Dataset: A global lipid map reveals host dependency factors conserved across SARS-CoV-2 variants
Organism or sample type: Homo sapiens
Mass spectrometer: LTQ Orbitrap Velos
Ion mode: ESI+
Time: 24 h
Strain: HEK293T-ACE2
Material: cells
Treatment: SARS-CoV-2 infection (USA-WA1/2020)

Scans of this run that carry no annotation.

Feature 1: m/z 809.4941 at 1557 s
435.4565 100; 417.4325 61; 791.7414 57; 790.6709 38; 434.8312 33; 339.9432 17; 792.5501 10; 749.6512 7; 416.7194 7; 773.7538 7; 319.3733 3; 748.7542 3; 751.7086 3; 750.8991 3

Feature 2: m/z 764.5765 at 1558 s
746.7044 100; 745.7292 36; 747.6802 34; 729.7659 21; 704.5002 20; 728.7035 19; 728.0981 11; 701.8660 10; 664.7309 9; 676.2951 9; 703.1146 9; 718.7320 7; 690.3867 7; 705.6317 7

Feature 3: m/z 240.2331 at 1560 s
222.1816 100; 223.1323 57; 180.1964 52; 155.1377 47; 150.1416 39; 194.1951 32; 207.2574 27; 208.1692 26; 212.2509 18; 183.2098 17; 123.1545 16; 166.2053 14; 204.1996 11; 198.2081 9

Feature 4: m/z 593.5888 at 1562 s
575.5239 100; 574.6011 40; 533.4427 18; 557.5662 18; 537.2994 17; 281.2912 16; 576.4901 13; 297.3455 9; 155.1131 9; 547.5132 8; 319.2510 8; 169.1494 8; 211.1242 7; 573.9380 7

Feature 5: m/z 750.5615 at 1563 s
732.6582 100; 731.6574 48; 733.6824 34; 689.6151 20; 690.5656 15; 715.5803 12; 687.8226 11; 663.6364 10; 714.6046 9; 364.0767 8; 706.6584 8; 662.7610 8; 688.7977 8; 673.1686 7

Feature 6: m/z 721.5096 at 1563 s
703.6592 100; 661.5452 61; 702.7144 55; 704.6555 22; 660.8527 19; 685.6595 16; 665.5278 12; 664.6548 11; 684.6158 9; 643.7145 8; 659.8075 7; 663.5744 6; 686.8660 6; 675.6815 6

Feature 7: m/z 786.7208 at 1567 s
513.4336 100; 551.5229 11; 768.8613 10; 768.1225 3; 485.4572 2; 769.8495 2; 541.4795 1; 726.7789 1; 728.5424 1; 201.1482 1; 511.9901 1

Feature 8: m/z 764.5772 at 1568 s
493.4372 100; 746.7148 68; 575.5851 57; 465.4046 50; 547.5861 39; 747.8177 38; 745.6232 23; 521.5013 17; 519.5049 12; 729.7911 12; 728.8184 10; 704.7459 10; 603.5891 6; 495.4786 6

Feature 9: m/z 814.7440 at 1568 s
796.7568 100; 514.4664 75; 515.4461 65; 541.5311 32; 513.3981 31; 540.4827 27; 795.9416 17; 797.6176 17; 579.5494 15; 754.7183 12; 578.5203 11; 539.5219 9; 778.7007 7; 493.3752 7

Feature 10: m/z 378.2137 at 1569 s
360.3263 100; 361.3384 18; 318.3495 14; 342.3202 8; 123.1551 8; 343.2977 7; 141.1367 7; 99.1147 5; 332.2843 5; 306.3521 5; 336.3804 5; 164.1958 4; 169.1789 4; 320.2565 4

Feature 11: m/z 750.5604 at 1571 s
732.6591 100; 731.6830 67; 733.6409 47; 715.5020 19; 714.6119 16; 663.4933 15; 689.7863 15; 690.6725 11; 687.6287 11; 364.2376 9; 522.5797 9; 741.4162 9; 662.5403 8; 697.6736 7

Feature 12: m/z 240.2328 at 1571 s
100.1183 100; 222.1149 83; 223.1666 48; 194.1313 23; 150.1475 17; 136.1221 15; 182.1507 13; 164.1723 12; 183.2138 12; 208.2281 11; 169.2088 11; 206.2650 10; 205.2186 9; 212.2092 8

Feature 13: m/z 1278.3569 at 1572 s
355.0302 100; 429.0585 100; 281.0425 52; 503.0854 49; 341.0714 47; 430.1485 41; 431.1580 37; 1260.2008 31; 504.1155 29; 356.0965 27; 282.0589 23; 342.0586 21; 505.1740 21; 416.1611 15

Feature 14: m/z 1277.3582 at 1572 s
354.9766 100; 429.0611 76; 430.0806 46; 502.9827 46; 280.9475 41; 340.9855 34; 356.0660 32; 1259.0531 26; 281.9621 24; 504.0543 19; 341.9666 19; 266.9682 19; 324.9074 17; 1242.7053 12

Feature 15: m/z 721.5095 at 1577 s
661.3674 100; 703.6794 94; 702.8294 84; 704.5844 20; 685.7059 16; 665.4324 13; 662.8096 9; 647.4243 8; 633.4623 8; 675.7592 8; 591.5776 8; 684.6976 8; 702.1154 8; 184.0293 7

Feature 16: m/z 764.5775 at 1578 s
549.5548 100; 493.4337 96; 746.6932 92; 521.4999 56; 745.6619 50; 747.7443 41; 467.3834 39; 547.4767 36; 491.4996 34; 519.4691 28; 575.5366 24; 495.5355 23; 729.6941 22; 465.4091 17

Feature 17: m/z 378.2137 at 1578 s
360.2726 100; 361.2709 18; 318.3196 17; 336.3572 12; 332.2773 12; 320.3207 9; 123.0452 9; 334.3394 8; 342.2539 8; 115.0707 7; 359.3830 7; 319.3096 7; 248.2476 6; 343.2315 5

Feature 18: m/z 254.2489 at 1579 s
236.0780 100; 100.0732 80; 137.1203 42; 196.0786 40; 194.1248 37; 168.1559 37; 237.1299 33; 179.0782 26; 155.1582 25; 208.2100 23; 182.2129 22; 197.1392 15; 219.2409 14; 154.1421 13

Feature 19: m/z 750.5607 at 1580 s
732.6382 100; 731.6150 44; 733.6959 36; 714.6356 20; 715.7217 19; 663.5786 19; 690.5795 18; 687.8314 13; 689.2250 11; 662.7147 10; 603.4449 7; 364.2105 7; 704.7381 7; 672.6768 7

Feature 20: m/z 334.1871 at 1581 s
316.2226 100; 317.2404 26; 274.0808 21; 149.0487 17; 97.1198 17; 169.0198 16; 123.1486 16; 112.9300 15; 109.1318 14; 298.1519 13; 277.1687 13; 171.1393 10; 167.0718 10; 246.1904 9

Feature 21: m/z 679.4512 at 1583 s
661.4857 100; 623.2988 47; 662.4534 18; 660.7491 14; 567.2935 10; 605.3287 10; 607.4074 6; 619.4493 2; 551.3146 2; 643.5859 2; 624.1298 1; 618.5140 1

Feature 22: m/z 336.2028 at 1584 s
318.2171 100; 319.1561 23; 276.1697 20; 300.2868 15; 137.0326 10; 123.0999 9; 164.2082 9; 290.3563 8; 278.2634 7; 308.0205 7; 222.1459 7; 301.2790 6; 248.2695 5; 97.1256 5

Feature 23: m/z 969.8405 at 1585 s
951.9417 100; 685.5608 88; 950.9820 62; 623.5211 21; 952.8624 20; 624.5261 18; 933.9174 16; 909.9253 15; 908.9794 11; 932.9940 8; 881.9426 7; 923.9698 6; 648.5189 5; 910.9500 5

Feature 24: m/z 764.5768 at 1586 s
746.6917 100; 745.8859 62; 747.6601 35; 493.4512 23; 728.5386 19; 549.6276 19; 523.5439 17; 729.6416 17; 577.5876 16; 521.5352 15; 495.5609 14; 491.4562 13; 519.4916 11; 703.9971 10

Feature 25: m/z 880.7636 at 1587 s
605.5453 100; 579.4623 49; 862.8989 33; 581.4493 17; 861.9832 13; 863.7985 11; 553.4324 5; 606.2150 3; 607.4276 3; 844.8398 3; 820.8635 3; 822.8734 2; 821.8269 2; 792.9343 2

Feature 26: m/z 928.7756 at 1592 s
910.8875 100; 909.9762 77; 868.8607 18; 911.7978 17; 892.8961 13; 867.8504 10; 891.8378 9; 909.3340 9; 839.9393 7; 882.1330 6; 840.8939 6; 865.8757 5; 870.7883 5; 854.8706 5

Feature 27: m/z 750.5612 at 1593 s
732.6825 100; 731.7432 47; 733.6516 35; 715.6698 24; 690.7260 17; 522.5308 16; 663.4642 13; 451.5137 12; 494.5583 11; 687.7288 10; 689.7925 10; 714.6111 9; 512.5276 7; 692.6265 7

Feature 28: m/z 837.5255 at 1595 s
463.4536 100; 819.7817 72; 445.5301 71; 818.7375 30; 462.7106 21; 340.0007 13; 820.8831 8; 777.8014 7; 801.7894 7; 776.5997 5; 778.7078 5; 443.4137 4; 733.7497 4; 779.7084 3

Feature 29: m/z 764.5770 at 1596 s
746.6905 100; 745.7504 49; 704.6178 25; 551.5775 19; 747.7050 19; 728.4587 16; 729.6383 14; 703.7856 13; 701.7830 10; 523.4951 9; 700.9302 7; 495.5071 7; 705.8135 7; 718.7458 6

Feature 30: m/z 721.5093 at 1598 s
703.6525 100; 702.6888 58; 661.4866 55; 704.6393 23; 685.5692 18; 665.5233 15; 660.6739 13; 686.6681 8; 647.4659 6; 658.7844 6; 477.3829 6; 701.8807 6; 662.5339 5; 591.4429 5

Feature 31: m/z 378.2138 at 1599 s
360.3405 100; 361.2836 23; 318.2679 20; 320.2363 13; 359.6642 11; 332.3055 11; 342.2283 10; 123.0642 6; 97.1299 6; 191.2212 6; 336.0999 6; 266.2567 5; 304.2986 5; 319.3385 5

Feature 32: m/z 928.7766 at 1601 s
910.8993 100; 909.8795 83; 868.9202 13; 867.9335 12; 892.8905 11; 911.9458 11; 891.9493 10; 882.8498 7; 881.6592 7; 869.9451 7; 867.1672 6; 865.9614 5; 893.9261 4; 840.9343 4

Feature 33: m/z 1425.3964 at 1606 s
429.0760 100; 355.0110 92; 340.9694 71; 502.9724 51; 430.0533 42; 324.9188 26; 1407.3173 24; 504.1298 23; 355.8886 23; 342.0669 20; 326.9686 16; 415.0620 13; 1390.5394 13; 369.0695 11

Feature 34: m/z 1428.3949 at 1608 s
1409.7014 100; 431.0530 61; 429.1605 58; 355.1174 56; 430.0530 54; 1410.5320 46; 357.1210 44; 341.0204 31; 1394.2094 30; 1411.2150 25; 504.3025 25; 503.1413 22; 505.1355 22; 1368.9817 20

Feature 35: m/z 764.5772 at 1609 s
746.7111 100; 745.7961 42; 508.6702 29; 747.7047 29; 704.5308 20; 728.4249 20; 729.7063 15; 706.9622 8; 676.3116 7; 660.6335 6; 526.6071 6; 702.0578 6; 686.4837 5; 616.6744 5

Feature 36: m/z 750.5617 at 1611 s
732.6819 100; 731.6858 65; 733.5941 39; 663.4854 22; 714.7368 19; 690.6717 18; 715.7021 16; 689.7059 14; 687.6873 11; 713.7722 9; 662.6760 8; 676.5036 7; 704.7599 6; 706.7441 6

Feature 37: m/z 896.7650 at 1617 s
550.5289 100; 551.5251 68; 879.7722 59; 878.8746 50; 549.5072 43; 877.8745 28; 623.5219 9; 651.5839 8; 599.5386 8; 625.5035 8; 624.5375 7; 311.1426 6; 597.5236 6; 312.2770 6

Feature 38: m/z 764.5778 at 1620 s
746.6688 100; 745.7090 38; 747.6406 34; 704.5779 18; 729.6428 15; 728.6816 10; 703.7644 10; 718.3847 9; 705.8142 8; 719.8174 7; 706.6640 7; 721.6862 7; 669.7281 6; 722.6512 6

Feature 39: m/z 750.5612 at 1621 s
732.6417 100; 731.7374 46; 733.6694 29; 715.6462 21; 690.6093 17; 689.5329 14; 714.7360 13; 687.7977 11; 663.5751 9; 662.5621 8; 707.5374 7; 620.5980 6; 576.5540 6; 691.6343 5

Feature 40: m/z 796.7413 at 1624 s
778.7453 100; 736.7296 63; 123.1172 62; 342.8046 46; 135.1162 43; 669.2496 42; 119.0059 41; 590.9642 41; 318.8322 39; 585.0436 39; 366.1578 38; 248.0641 37; 564.9978 37; 97.9707 36

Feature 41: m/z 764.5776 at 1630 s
746.7440 100; 745.8911 35; 747.6755 19; 704.6624 18; 728.5630 15; 729.6406 14; 720.8883 7; 711.7372 6; 705.6228 5; 718.7809 5; 689.6052 5; 754.6462 5; 703.7360 4; 755.3461 4

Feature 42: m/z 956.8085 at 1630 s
938.9194 100; 937.8796 73; 920.9171 15; 896.9776 14; 895.9935 11; 940.0466 8; 894.9879 7; 919.9270 5; 897.9573 4; 868.9289 4; 867.8995 4; 881.9304 4; 893.9200 4; 857.0472 4

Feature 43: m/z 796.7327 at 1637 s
551.5385 100; 523.5138 99; 550.5478 83; 522.4954 75; 496.4760 64; 525.4888 60; 497.4790 58; 524.4984 57; 579.5397 52; 578.5876 42; 521.4761 26; 549.5557 25; 495.5338 25; 779.8447 23

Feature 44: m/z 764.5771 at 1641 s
746.6246 100; 745.8181 49; 747.5648 39; 728.5585 18; 729.7049 15; 704.6589 15; 703.9153 11; 705.8104 9; 676.0280 7; 701.8765 7; 668.9451 7; 719.6390 7; 711.6243 6; 718.2114 6

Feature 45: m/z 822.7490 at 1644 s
551.5305 100; 550.5635 93; 549.5745 75; 548.5601 41; 577.5936 39; 525.5304 30; 523.5114 28; 524.4987 25; 576.5517 24; 805.7630 22; 579.5892 22; 578.5595 19; 522.5416 18; 804.7561 14

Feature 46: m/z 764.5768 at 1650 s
746.6848 100; 745.7379 44; 747.5848 27; 704.7138 15; 729.6171 11; 728.6732 8; 701.8664 8; 732.4996 7; 706.7018 7; 736.9452 7; 623.5579 7; 722.0732 6; 690.6700 6; 720.5273 6

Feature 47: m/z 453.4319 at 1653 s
197.1165 100; 435.4125 41; 297.2992 26; 179.1400 21; 109.0955 19; 123.0501 19; 141.1630 15; 393.3007 14; 99.0802 14; 239.2423 13; 417.2477 11; 434.4760 10; 407.4334 7; 196.0499 7

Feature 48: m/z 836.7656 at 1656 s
565.5464 100; 564.5795 92; 563.5508 84; 551.5599 56; 562.5480 55; 536.5483 50; 537.5530 50; 550.5545 49; 577.5693 43; 819.7776 35; 576.5868 33; 579.5754 28; 578.5869 24; 539.5312 24

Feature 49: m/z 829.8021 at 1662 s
570.4782 100; 571.1224 94; 523.5294 33; 812.7892 5; 812.0616 1

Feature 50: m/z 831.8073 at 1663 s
572.5755 100; 571.5989 93; 570.5445 28; 524.5000 24; 525.5083 21; 523.5079 8; 814.8185 7; 813.9578 3; 575.6147 2; 549.5115 2

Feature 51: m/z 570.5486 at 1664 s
272.2955 100; 225.1560 47; 254.3032 24; 299.2547 15; 328.3447 14; 135.0648 10; 149.1224 7; 137.0874 5; 123.1622 4; 151.1736 3; 552.3483 3; 136.1300 3; 163.1872 3; 283.2354 2

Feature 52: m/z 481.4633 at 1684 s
463.3863 100; 225.1216 52; 197.2118 39; 435.3868 21; 464.3778 17; 169.1408 15; 123.0974 14; 445.3754 14; 421.4961 12; 297.3264 12; 325.3397 11; 207.2506 10; 417.3797 10; 239.1011 10

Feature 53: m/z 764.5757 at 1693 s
746.6579 100; 745.7843 50; 747.5457 36; 728.5806 15; 704.0388 13; 729.6927 10; 704.7222 10; 702.6354 8; 532.3115 7; 623.6465 6; 718.6368 6; 754.8123 6; 687.5753 5; 706.0692 5

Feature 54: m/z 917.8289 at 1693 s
184.0747 100; 109.1021 80; 121.1020 67; 95.0861 62; 563.9538 46; 362.8853 44; 473.3255 43; 899.7925 43; 168.8954 39; 114.1023 39; 97.1018 38; 331.3344 37; 178.0701 35; 102.1283 35

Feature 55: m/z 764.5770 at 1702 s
746.6777 100; 745.7994 33; 747.6918 25; 728.9114 11; 729.8234 9; 704.6670 9; 660.6194 9; 728.1419 8; 719.5704 7; 703.9792 6; 632.6468 5; 564.7489 5; 198.1647 5; 616.6202 5

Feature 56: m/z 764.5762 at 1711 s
746.6929 100; 745.8253 46; 747.7330 28; 729.7012 21; 704.2931 19; 728.6918 12; 663.5012 9; 702.9622 7; 634.4587 7; 718.8766 6; 692.6194 5; 727.6653 5; 633.5032 5; 660.8350 5

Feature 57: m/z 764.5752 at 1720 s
746.6130 100; 745.6475 27; 747.6404 24; 728.5758 18; 704.6044 15; 729.6249 14; 706.4630 8; 663.3566 8; 718.8213 5; 754.9538 5; 619.6863 5; 676.4890 5; 734.5682 5; 606.5145 5

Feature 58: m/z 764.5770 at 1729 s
746.7498 100; 745.9012 55; 747.6220 33; 728.6228 25; 704.6587 22; 729.6743 17; 703.8350 10; 716.6557 9; 702.8199 9; 706.6932 8; 745.1309 8; 548.3936 7; 689.9606 7; 663.6503 6

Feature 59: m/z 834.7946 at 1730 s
184.0739 100; 102.1281 89; 182.1556 78; 135.1170 61; 766.4315 61; 733.5507 55; 264.3237 49; 121.1021 49; 123.0801 48; 110.9981 47; 341.8253 46; 149.0975 45; 95.0857 45; 462.8631 42

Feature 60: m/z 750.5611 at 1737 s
732.6201 100; 731.5985 49; 733.6135 45; 714.6608 17; 690.6453 14; 715.6291 12; 689.7343 12; 687.7019 11; 704.7100 10; 662.5621 10; 663.5580 8; 692.6076 7; 716.7183 6; 713.6848 6

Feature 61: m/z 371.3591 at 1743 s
244.1891 100; 245.2542 90; 289.2791 83; 259.2508 76; 136.0850 75; 260.2980 74; 190.1748 72; 162.1575 66; 261.2543 63; 258.2490 61; 288.2952 59; 204.1631 58; 135.0723 57; 148.1058 55

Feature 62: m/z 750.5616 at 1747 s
732.6223 100; 731.6450 71; 733.7078 21; 714.6326 20; 690.5695 17; 715.5888 14; 663.6438 12; 689.8011 12; 713.7701 11; 687.4919 8; 663.0029 8; 673.7629 7; 672.7323 6; 364.2383 6

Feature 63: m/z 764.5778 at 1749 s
746.6832 100; 745.9935 73; 747.6020 53; 729.6094 29; 728.5684 27; 704.6310 24; 718.6656 10; 706.7482 8; 702.8990 7; 755.8500 6; 705.7151 6; 678.4407 6; 623.3538 6; 602.4089 6

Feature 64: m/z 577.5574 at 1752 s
559.5405 100; 558.6494 29; 560.5009 19; 541.4432 14; 265.3249 12; 517.4604 10; 531.6163 7; 519.5418 6; 341.2984 5; 503.5590 5; 239.2354 5; 151.1252 4; 489.5527 4; 321.2641 4

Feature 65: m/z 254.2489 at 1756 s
236.2020 100; 100.1031 69; 196.2150 28; 194.1894 25; 168.2025 20; 237.2098 18; 182.1970 15; 179.1042 11; 197.2383 10; 212.1743 9; 150.1561 9; 219.1851 8; 123.1424 7; 218.2671 7

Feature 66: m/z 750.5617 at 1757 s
732.6459 100; 731.6125 65; 733.6823 33; 690.5748 15; 714.7342 14; 689.4131 14; 692.5886 11; 663.4783 10; 687.7845 10; 715.6151 9; 672.8817 7; 675.7117 6; 697.6662 5; 676.4969 5

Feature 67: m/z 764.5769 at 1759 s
746.6815 100; 745.7287 48; 747.6848 35; 704.5433 25; 729.5771 17; 728.6736 13; 734.1919 9; 705.6276 9; 727.6844 8; 632.1310 6; 536.6281 5; 648.9477 5; 616.5962 5; 669.7287 5

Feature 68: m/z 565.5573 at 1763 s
547.5235 100; 505.3680 23; 546.6320 17; 297.3675 14; 253.1410 13; 291.3141 12; 529.5812 11; 169.1919 11; 548.5046 11; 519.5372 11; 141.1353 10; 501.5171 9; 281.2580 9; 477.4246 8

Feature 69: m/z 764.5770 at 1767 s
746.6650 100; 745.8375 47; 747.7395 29; 704.6960 16; 728.7682 12; 701.7556 10; 729.6862 8; 663.6556 8; 686.6269 7; 693.1721 6; 706.6381 6; 703.7393 6; 728.1588 6; 755.3392 6

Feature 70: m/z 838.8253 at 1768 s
838.8325 100; 820.7734 9; 520.4725 7; 102.1272 6; 403.8064 5; 202.0792 5; 578.9300 5; 219.8114 5; 540.8074 5; 335.3768 5; 445.3264 5; 220.2655 5; 116.0829 5; 417.0829 5

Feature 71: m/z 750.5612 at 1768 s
732.6522 100; 731.6234 69; 733.6881 31; 714.6034 21; 690.6656 16; 715.5564 16; 692.5912 10; 689.6900 10; 663.4506 10; 713.6799 8; 706.6870 7; 672.5150 7; 688.9026 6; 603.5728 6

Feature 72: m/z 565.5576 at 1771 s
547.4968 100; 548.4419 22; 505.4300 20; 529.4490 18; 546.6824 16; 519.5803 15; 309.2530 9; 297.3426 7; 501.6782 6; 253.2982 6; 127.1598 6; 504.6569 5; 281.2444 4; 169.2094 4

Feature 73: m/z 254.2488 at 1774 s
100.1197 100; 236.1093 95; 194.0589 61; 236.9963 38; 196.1299 38; 182.1644 38; 179.1830 29; 218.0562 28; 208.1640 26; 168.2083 26; 155.0975 18; 139.0422 16; 197.1313 16; 180.1859 14

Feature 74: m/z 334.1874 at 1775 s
316.2203 100; 317.1164 48; 274.2937 22; 149.1003 16; 101.1019 14; 97.1204 14; 171.1283 12; 276.2810 10; 109.1319 10; 113.0669 10; 299.2187 10; 288.2997 10; 298.2048 9; 169.0745 9

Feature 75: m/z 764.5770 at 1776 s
102.1281 100; 746.5637 5; 109.1019 5; 123.0807 4; 97.0650 4; 121.1019 4; 453.3984 3; 563.4363 3; 318.1098 3; 115.9216 3; 380.2166 3; 555.7351 3; 411.2251 3; 255.2337 2

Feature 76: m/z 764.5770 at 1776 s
746.6029 100; 745.7733 37; 747.6063 26; 728.6422 17; 704.6846 8; 706.8521 8; 720.6547 6; 634.5057 6; 590.7232 5; 730.1487 5; 710.6966 4; 718.5667 4; 641.4392 4; 608.6501 4

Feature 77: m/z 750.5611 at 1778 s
732.6605 100; 731.6964 57; 733.6372 26; 690.6547 16; 714.9163 16; 692.6303 11; 663.5737 10; 714.0163 10; 689.7077 9; 687.6831 8; 715.7310 8; 620.4765 5; 688.6933 5; 662.5780 5

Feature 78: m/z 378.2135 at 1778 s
360.3173 100; 361.3641 20; 318.3745 16; 123.0418 11; 342.2539 11; 336.3104 10; 332.3644 9; 320.2517 8; 359.2872 7; 115.1091 6; 141.0071 6; 294.3106 6; 97.1320 5; 306.2342 5

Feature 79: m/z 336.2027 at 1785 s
318.2265 100; 319.2314 24; 276.1414 18; 300.1526 13; 123.0463 12; 222.2828 9; 290.2348 9; 237.2059 8; 164.1757 8; 301.0687 8; 137.1180 7; 179.1348 6; 278.3315 6; 124.1326 5

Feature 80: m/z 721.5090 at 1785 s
703.5883 100; 702.6245 90; 661.3964 87; 685.5934 24; 704.5711 21; 659.7747 11; 665.3993 10; 684.6497 10; 591.5313 9; 633.7109 8; 663.5891 8; 658.4842 7; 686.6516 7; 647.6068 7

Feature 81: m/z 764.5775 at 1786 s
746.6783 100; 745.9069 49; 747.7000 44; 704.7460 16; 729.6683 15; 728.7454 10; 664.7687 10; 634.5389 9; 702.8940 9; 727.7251 8; 710.7658 8; 676.7782 7; 576.5349 7; 711.6993 7

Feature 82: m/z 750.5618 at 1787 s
732.6051 100; 731.7484 58; 733.6555 41; 714.6178 24; 690.6461 14; 713.6140 12; 663.5953 10; 688.8865 10; 704.5856 9; 715.5773 9; 687.7488 8; 692.6087 7; 705.7996 7; 689.6371 6

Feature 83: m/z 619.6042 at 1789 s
601.5856 100; 363.3874 35; 600.6644 13; 391.4189 13; 602.6100 12; 559.6218 11; 583.5354 11; 337.3443 6; 557.6509 6; 211.2199 6; 561.5980 6; 149.1318 5; 281.2980 5; 335.2318 5

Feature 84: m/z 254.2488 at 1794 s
236.1451 100; 237.0835 40; 196.0778 39; 194.0893 32; 168.1878 27; 155.0708 26; 137.1015 17; 208.1983 15; 219.1877 14; 150.1852 13; 218.2197 12; 169.1884 11; 178.1652 10; 179.0987 10

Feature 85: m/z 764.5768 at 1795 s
746.7170 100; 745.7323 40; 747.7142 34; 704.5145 22; 728.6116 14; 634.4586 12; 706.7316 12; 729.7798 11; 662.8970 9; 727.6276 7; 686.7637 7; 732.4009 7; 702.8036 6; 675.6178 6

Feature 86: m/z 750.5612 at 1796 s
732.6572 100; 731.6640 85; 733.5889 40; 690.6730 31; 714.5929 20; 715.6428 15; 692.5960 13; 663.6010 12; 689.4750 12; 662.7075 8; 661.6819 8; 688.6599 8; 645.6899 7; 687.5851 7

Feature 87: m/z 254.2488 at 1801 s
236.1247 100; 100.0937 58; 194.0754 53; 196.0967 36; 237.2646 33; 182.1875 31; 136.9845 24; 179.1651 22; 168.0918 20; 197.1529 19; 212.1387 18; 218.1551 16; 155.2043 15; 138.0116 13

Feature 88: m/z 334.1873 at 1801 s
316.2274 100; 317.1374 33; 274.2654 16; 123.1167 14; 149.1476 12; 101.1306 11; 169.0632 11; 113.1488 9; 276.2670 8; 290.3279 8; 137.1833 8; 306.3383 8; 234.1747 7; 167.1485 7

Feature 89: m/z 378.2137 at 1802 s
360.3013 100; 361.1621 21; 318.2628 14; 332.3681 8; 123.1397 8; 342.2553 7; 319.2618 7; 320.3315 7; 109.1343 7; 99.0056 6; 334.3549 5; 115.0851 5; 307.3577 5; 113.0351 4

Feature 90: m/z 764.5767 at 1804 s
746.6929 100; 745.8922 47; 747.6454 20; 704.6711 16; 728.6738 16; 729.6693 14; 730.7462 8; 634.5132 7; 718.7152 6; 686.7573 6; 703.8668 6; 717.4912 6; 720.2579 5; 732.1642 5

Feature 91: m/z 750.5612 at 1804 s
732.6216 100; 731.6270 55; 733.5919 35; 690.5960 21; 715.5529 17; 714.6974 14; 689.6553 11; 692.6609 11; 663.5106 10; 662.5873 8; 688.8629 6; 706.0445 6; 713.8305 5; 636.7416 5
